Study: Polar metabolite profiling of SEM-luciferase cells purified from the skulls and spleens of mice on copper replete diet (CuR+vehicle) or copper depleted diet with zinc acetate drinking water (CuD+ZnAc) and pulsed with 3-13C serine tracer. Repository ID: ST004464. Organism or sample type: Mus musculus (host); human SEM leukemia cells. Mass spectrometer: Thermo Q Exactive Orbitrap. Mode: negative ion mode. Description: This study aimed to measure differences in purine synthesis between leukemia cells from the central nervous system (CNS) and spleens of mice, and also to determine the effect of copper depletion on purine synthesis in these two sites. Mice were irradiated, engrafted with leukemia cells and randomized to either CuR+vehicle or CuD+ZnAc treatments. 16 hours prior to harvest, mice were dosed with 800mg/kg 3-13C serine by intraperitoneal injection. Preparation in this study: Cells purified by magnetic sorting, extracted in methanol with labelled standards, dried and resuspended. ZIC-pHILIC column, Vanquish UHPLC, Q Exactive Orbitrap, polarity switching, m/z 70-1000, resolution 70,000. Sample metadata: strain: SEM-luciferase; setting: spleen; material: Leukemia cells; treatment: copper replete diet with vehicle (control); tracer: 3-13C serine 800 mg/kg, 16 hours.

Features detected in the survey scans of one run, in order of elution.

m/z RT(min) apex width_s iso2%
664.120 7.19 5.7e5 13 -
91.030 7.19 2.4e5 12 -
112.004 7.19 2.2e5 13 -
339.058 7.21 2.7e6 27 -
275.047 7.21 1.0e6 16 -
165.020 7.21 4.6e5 62 -
333.045 7.21 4.0e5 22 -
366.971 7.21 4.0e5 72 -
136.004 7.21 3.8e5 15 -
115.077 7.21 2.7e5 12 -
247.995 7.21 2.1e5 7 -
120.999 7.21 2.0e5 8 -
194.986 7.22 5.1e5 8 -
222.982 7.22 3.3e5 21 -
98.967 7.24 2.8e6 7 -
192.989 7.24 1.3e6 12 -
220.984 7.24 8.5e5 14 -
202.973 7.26 1.2e6 15 -
185.009 7.26 8.6e5 27 -
157.037 7.26 7.0e5 16 -
71.014 7.28 2.2e6 25 -
311.062 7.28 1.3e6 17 -
232.984 7.28 1.0e6 12 -
385.063 7.28 6.0e5 22 -
217.049 7.28 5.3e5 15 -
234.981 7.28 4.4e5 7 -
200.998 7.28 2.8e5 12 -
318.052 7.30 1.5e6 12 -
285.026 7.30 7.9e5 20 -
323.043 7.30 7.6e5 17 -
341.074 7.30 4.2e5 16 -
154.994 7.30 3.7e5 8 -
204.970 7.30 3.6e5 10 -
288.041 7.32 9.5e5 15 -
246.020 7.32 3.9e5 6 -
132.868 7.34 1.7e6 22 -
319.032 7.34 1.5e6 14 -
158.994 7.34 1.2e6 21 -
305.016 7.34 8.7e5 13 -
335.027 7.34 4.1e5 9 -
213.017 7.34 3.4e5 9 -
316.037 7.34 2.6e5 18 -
228.010 7.36 1.8e6 37 -
347.044 7.36 1.7e6 23 -
396.972 7.36 1.1e6 15 -
179.056 7.36 8.1e5 9 -
145.061 7.38 3.1e6 8 -
317.033 7.38 1.6e6 14 -
160.992 7.38 1.4e6 28 -
393.049 7.38 5.4e5 9 -
346.047 7.38 5.1e5 17 -
175.017 7.42 2.4e6 16 -
329.033 7.42 2.4e6 17 -
106.041 7.42 2.2e6 11 -
144.997 7.42 6.9e5 15 -
172.025 7.42 5.4e5 8 -
303.050 7.42 4.5e5 9 -
250.029 7.42 3.9e5 18 -
134.865 7.44 9.9e5 26 -
136.863 7.44 6.7e5 15 -
246.057 7.45 1.0e6 20 -
222.992 7.45 1.0e6 11 -
299.022 7.45 8.8e5 8 -
161.843 7.45 5.5e5 11 -
248.055 7.45 4.2e5 24 -
197.808 7.47 3.1e6 14 -
195.811 7.47 2.5e6 16 -
160.842 7.47 2.2e6 13 -
127.004 7.47 2.1e6 72 -
247.046 7.47 2.1e6 22 -
199.805 7.47 1.6e6 14 -
351.039 7.47 1.3e6 13 -
128.892 7.47 1.0e6 19 -
379.034 7.47 9.1e5 13 -
200.020 7.47 8.1e5 17 -
206.031 7.47 8.0e5 26 -
108.902 7.47 5.4e5 8 -
313.034 7.47 4.3e5 14 -
215.068 7.49 3.0e6 11 -
345.028 7.49 2.4e6 21 -
216.994 7.49 2.2e6 23 -
286.001 7.49 2.1e6 9 -
162.839 7.49 2.0e6 15 -
321.967 7.49 1.5e6 14 -
285.990 7.49 1.3e6 10 -
130.889 7.49 1.0e6 14 -
178.976 7.49 1.0e6 17 -
313.007 7.49 8.5e5 13 -
328.037 7.49 6.9e5 18 -
159.845 7.49 6.3e5 10 -
96.922 7.49 5.5e5 24 -
233.078 7.51 3.4e6 13 -
344.032 7.51 6.7e5 21 -
246.020 7.51 6.3e5 17 -
394.952 7.51 5.5e5 11 -
512.151 7.51 5.1e5 14 -
323.964 7.51 4.6e5 10 -
144.998 7.53 1.5e6 13 -
145.032 7.53 1.3e6 14 -
144.994 7.53 9.6e5 14 -
142.973 7.53 7.2e5 8 -
376.042 7.53 5.4e5 14 -
86.001 7.53 5.4e5 22 -
195.977 7.53 4.9e5 7 -
373.079 7.53 4.4e5 26 -
140.976 7.53 4.1e5 7 -
196.986 7.55 1.6e6 17 -
308.099 7.55 1.1e6 14 -
164.836 7.55 6.6e5 17 -
216.000 7.55 4.1e5 10 -
116.007 7.57 2.9e6 22 -
145.028 7.57 1.2e6 13 -
145.030 7.57 1.2e6 19 -
145.051 7.57 5.6e5 8 -
203.014 7.57 4.9e5 13 -
267.072 7.57 3.8e5 16 -
375.039 7.59 2.8e6 24 -
144.966 7.59 2.3e6 11 -
70.946 7.59 1.2e6 15 -
91.717 7.59 5.5e5 14 -
390.037 7.61 1.8e6 21 -
187.025 7.61 7.4e5 23 -
140.983 7.61 6.3e5 16 -
244.085 7.61 4.5e5 17 -
365.994 7.61 4.2e5 14 -
183.007 7.63 3.1e6 31 -
123.062 7.63 2.0e6 11 -
215.033 7.63 1.5e6 17 -
175.087 7.63 1.3e6 11 -
72.943 7.63 1.2e6 17 -
152.996 7.63 1.1e6 32 -
278.003 7.63 7.2e5 21 -
200.025 7.63 5.9e5 9 -
291.073 7.63 5.3e5 41 -
117.008 7.63 5.1e5 22 -
100.012 7.63 4.9e5 29 -
108.902 7.63 4.0e5 9 -
112.988 7.65 3.4e6 57 -
201.022 7.65 2.2e6 9 -
359.044 7.65 1.7e6 18 -
124.988 7.65 1.7e6 11 -
244.023 7.65 1.6e6 23 -
275.041 7.65 1.3e6 18 -
382.966 7.65 1.0e6 15 -
349.999 7.65 9.4e5 13 -
352.029 7.65 6.4e5 8 -
331.046 7.65 4.8e5 19 -
245.007 7.65 4.6e5 6 -
288.121 7.65 4.4e5 7 -
74.940 7.65 3.7e5 13 -
211.002 7.66 3.1e6 13 -
383.048 7.66 1.7e6 26 -
439.150 7.66 1.6e6 11 -
215.057 7.66 1.6e6 13 -
235.046 7.66 1.3e6 22 -
178.032 7.66 1.3e6 7 -
217.036 7.66 1.1e6 9 -
185.004 7.66 1.0e6 18 -
212.999 7.66 9.8e5 22 -
175.008 7.66 8.4e5 11 -
347.027 7.66 8.1e5 25 -
201.018 7.66 7.4e5 29 -
396.972 7.66 7.3e5 6 -
237.062 7.66 7.0e5 19 -
318.052 7.66 6.8e5 7 -
358.047 7.66 5.1e5 6 -
366.971 7.66 4.9e5 9 -
111.020 7.66 4.7e5 24 -
395.065 7.66 4.2e5 10 -
154.994 7.66 3.8e5 14 -
305.052 7.68 1.2e6 7 -
233.067 7.68 1.2e6 11 -
165.033 7.68 1.1e6 5 -
155.035 7.68 1.1e6 15 -
409.100 7.68 1.0e6 29 -
392.037 7.68 7.9e5 24 -
119.054 7.68 7.7e5 15 -
232.055 7.68 7.4e5 9 -
153.020 7.68 5.2e5 26 -
362.993 7.68 4.4e5 18 -
322.051 7.68 4.3e5 7 -
275.014 7.68 4.2e5 25 -
118.999 7.68 4.2e5 23 -
321.064 7.68 3.9e5 5 -
309.064 7.70 3.1e6 13 -
357.069 7.70 2.2e6 10 -
369.086 7.70 1.9e6 9 -
125.025 7.70 1.3e6 17 -
130.062 7.70 1.2e6 17 -
549.176 7.70 1.1e6 11 -
75.009 7.70 1.1e6 28 -
391.090 7.70 1.0e6 17 -
371.084 7.70 9.2e5 10 -
288.971 7.70 7.5e5 16 -
368.089 7.70 6.4e5 9 -
136.863 7.70 5.6e5 8 -
177.041 7.70 5.5e5 15 -
185.987 7.70 5.2e5 21 -
265.038 7.70 5.1e5 13 -
551.173 7.70 4.1e5 9 -
562.955 7.72 1.1e6 13 -
143.035 7.72 7.4e5 16 -
392.134 7.72 3.7e5 8 -
179.020 7.72 3.5e5 17 -
455.090 7.72 3.4e5 5 -
448.124 7.74 2.4e6 13 -
213.982 7.74 2.4e6 108 -
578.950 7.74 1.2e6 17 -
280.973 7.74 1.2e6 16 -
100.004 7.74 1.0e6 18 -
402.118 7.74 9.9e5 9 -
468.105 7.74 6.1e5 8 -
336.063 7.74 4.9e5 15 -
126.020 7.74 3.8e5 22 -
191.037 7.74 3.8e5 10 -
353.055 7.76 2.5e6 21 -
222.999 7.76 1.7e6 10 -
664.121 7.76 1.5e6 15 -
588.177 7.76 1.4e6 14 -
279.073 7.76 3.3e5 18 -
310.068 7.76 3.3e5 10 -
652.070 7.76 2.8e5 9 -
364.058 7.78 1.8e6 18 -
342.077 7.78 9.9e5 11 -
308.068 7.78 7.1e5 11 -
224.997 7.78 6.9e5 8 -
139.985 7.78 6.5e5 18 -
466.134 7.78 6.2e5 10 -
764.211 7.78 5.3e5 10 -
386.123 7.78 5.0e5 11 -
302.102 7.78 4.9e5 17 -
361.042 7.78 4.1e5 10 -
274.038 7.78 4.1e5 11 -
353.072 7.78 3.4e5 10 -
169.008 7.78 3.1e5 17 -
348.063 7.80 2.2e6 25 -
337.059 7.80 1.8e6 15 -
363.056 7.80 1.1e6 15 -
383.065 7.80 1.1e6 16 -
331.556 7.80 8.9e5 13 -
316.118 7.80 6.1e5 13 -
193.008 7.80 5.5e5 21 -
598.177 7.80 4.9e5 7 -
172.025 7.80 4.5e5 21 -
428.110 7.80 4.5e5 10 -
151.994 7.80 3.5e5 15 -
138.002 7.80 3.5e5 16 -
265.148 7.80 2.7e5 15 -
156.031 7.80 2.4e5 6 -
226.049 7.82 1.1e6 10 -
275.093 7.82 6.3e5 22 -
340.061 7.82 5.6e5 17 -
89.044 7.82 5.4e5 15 -
663.153 7.82 5.2e5 15 -
228.965 7.82 4.4e5 8 -
285.026 7.82 4.3e5 9 -
181.027 7.82 4.0e5 5 -
223.046 7.82 3.2e5 10 -
453.089 7.82 3.1e5 10 -
151.004 7.84 2.1e6 9 -
433.132 7.84 1.0e6 14 -
130.051 7.84 9.9e5 24 -
299.102 7.84 6.2e5 10 -
439.091 7.84 5.5e5 11 -
307.048 7.84 3.9e5 9 -
624.157 7.84 3.6e5 9 -
193.036 7.84 3.5e5 15 -
139.994 7.84 3.1e5 16 -
200.986 7.84 2.8e5 7 -
199.025 7.84 2.1e5 11 -
402.015 7.86 1.3e6 10 -
125.018 7.86 1.0e6 15 -
127.999 7.86 1.0e6 86 -
430.010 7.86 7.5e5 14 -
192.989 7.86 7.0e5 13 -
287.041 7.86 6.4e5 18 -
513.095 7.86 5.1e5 10 -
144.031 7.86 4.7e5 18 -
122.025 7.86 4.5e5 21 -
85.004 7.86 4.3e5 28 -
228.082 7.86 3.6e5 13 -
335.953 7.86 3.4e5 15 -
139.023 7.86 3.4e5 15 -
275.980 7.86 3.3e5 17 -
196.979 7.86 3.3e5 11 -
294.180 7.86 3.0e5 13 -
247.035 7.86 2.6e5 10 -
545.081 7.86 2.5e5 8 -
189.041 7.86 2.4e5 10 -
152.989 7.87 2.1e6 26 -
248.974 7.87 2.1e6 120 -
80.965 7.87 1.6e6 26 -
137.007 7.87 1.5e6 9 -
304.062 7.87 1.3e6 21 -
291.969 7.87 1.2e6 11 -
92.048 7.87 7.9e5 11 -
229.987 7.87 6.9e5 18 -
166.999 7.87 6.1e5 15 -
123.009 7.87 5.9e5 14 -
135.032 7.87 5.4e5 15 -
141.020 7.87 4.2e5 26 -
136.994 7.87 4.2e5 18 -
112.012 7.87 4.0e5 22 -
430.113 7.87 3.9e5 8 -
108.000 7.87 3.9e5 8 -
345.028 7.87 2.3e5 7 -
432.025 7.89 3.2e6 14 -
165.002 7.89 2.0e6 11 -
138.015 7.89 1.5e6 13 -
135.945 7.89 9.9e5 23 -
565.946 7.89 7.3e5 14 -
293.966 7.89 5.5e5 10 -
512.992 7.89 5.1e5 6 -
277.975 7.89 4.8e5 10 -
354.058 7.89 4.7e5 19 -
379.070 7.89 4.3e5 19 -
199.171 7.89 3.1e5 11 -
356.058 7.89 3.0e5 15 -
138.986 7.91 2.3e6 33 -
121.012 7.91 2.1e6 13 -
320.965 7.91 1.3e6 15 -
293.176 7.91 1.2e6 23 -
234.981 7.91 9.2e5 19 -
448.020 7.91 8.5e5 10 -
121.030 7.91 8.3e5 16 -
242.177 7.91 7.8e5 19 -
136.041 7.91 7.0e5 16 -
419.065 7.91 6.9e5 11 -
212.076 7.91 6.3e5 16 -
495.081 7.91 5.8e5 14 -
167.005 7.91 5.5e5 13 -
100.986 7.91 5.3e5 11 -
137.025 7.91 4.3e5 19 -
254.079 7.91 2.5e5 8 -
435.079 7.93 3.0e6 18 -
383.986 7.93 2.4e6 11 -
281.471 7.93 2.3e6 16 -
274.972 7.93 8.8e5 14 -
152.981 7.93 3.9e5 8 -
137.941 7.93 3.7e5 18 -
137.036 7.93 3.6e5 11 -
319.068 7.93 3.1e5 8 -
460.079 7.93 3.0e5 7 -
454.007 7.93 2.0e5 7 -
326.188 7.95 1.5e6 23 -
335.063 7.95 1.3e6 14 -
564.953 7.95 1.0e6 21 -
445.044 7.95 6.6e5 7 -
333.047 7.95 6.1e5 10 -
205.160 7.95 6.0e5 18 -
83.025 7.95 5.8e5 23 -
295.886 7.95 5.7e5 19 -
184.992 7.95 4.7e5 9 -
297.883 7.95 4.7e5 19 -
199.991 7.95 4.6e5 19 -
352.955 7.95 4.5e5 10 -
352.973 7.95 4.2e5 23 -
128.010 7.95 2.5e5 16 -
465.070 7.95 2.4e5 7 -
441.090 7.95 2.2e5 7 -
165.020 7.97 8.9e5 13 -
538.084 7.97 8.0e5 7 -
327.034 7.97 4.9e5 16 -
96.978 7.97 4.3e5 18 -
506.097 7.97 3.9e5 17 -
394.064 7.97 3.4e5 11 -
98.025 7.97 3.3e5 11 -
205.036 7.97 3.3e5 6 -
132.030 7.97 3.2e5 7 -
371.025 7.97 2.7e5 5 -
428.969 7.97 2.4e5 7 -
232.984 7.99 2.3e6 19 -
408.060 7.99 2.3e6 16 -
203.020 7.99 2.2e6 11 -
218.031 7.99 2.0e6 28 -
363.039 7.99 1.1e6 10 -
166.055 7.99 1.1e6 21 -
116.983 7.99 1.0e6 19 -
381.049 7.99 8.3e5 5 -
407.064 7.99 7.9e5 14 -
109.041 7.99 6.3e5 5 -
449.075 7.99 6.1e5 11 -
260.993 7.99 4.9e5 26 -
143.047 7.99 2.6e5 13 -
283.265 8.01 1.5e6 22 -
461.075 8.01 8.8e5 14 -
331.051 8.01 8.8e5 19 -
349.042 8.01 8.7e5 8 -
251.078 8.01 8.1e5 6 -
678.139 8.01 7.8e5 7 -
544.070 8.01 6.8e5 6 -
316.035 8.01 5.6e5 5 -
197.007 8.01 5.0e5 7 -
392.052 8.01 4.4e5 9 -
428.053 8.01 4.3e5 7 -
303.466 8.03 2.7e6 16 -
393.049 8.03 2.5e6 14 -
429.049 8.03 1.9e6 9 -
540.054 8.03 1.4e6 8 -
421.063 8.03 1.3e6 10 -
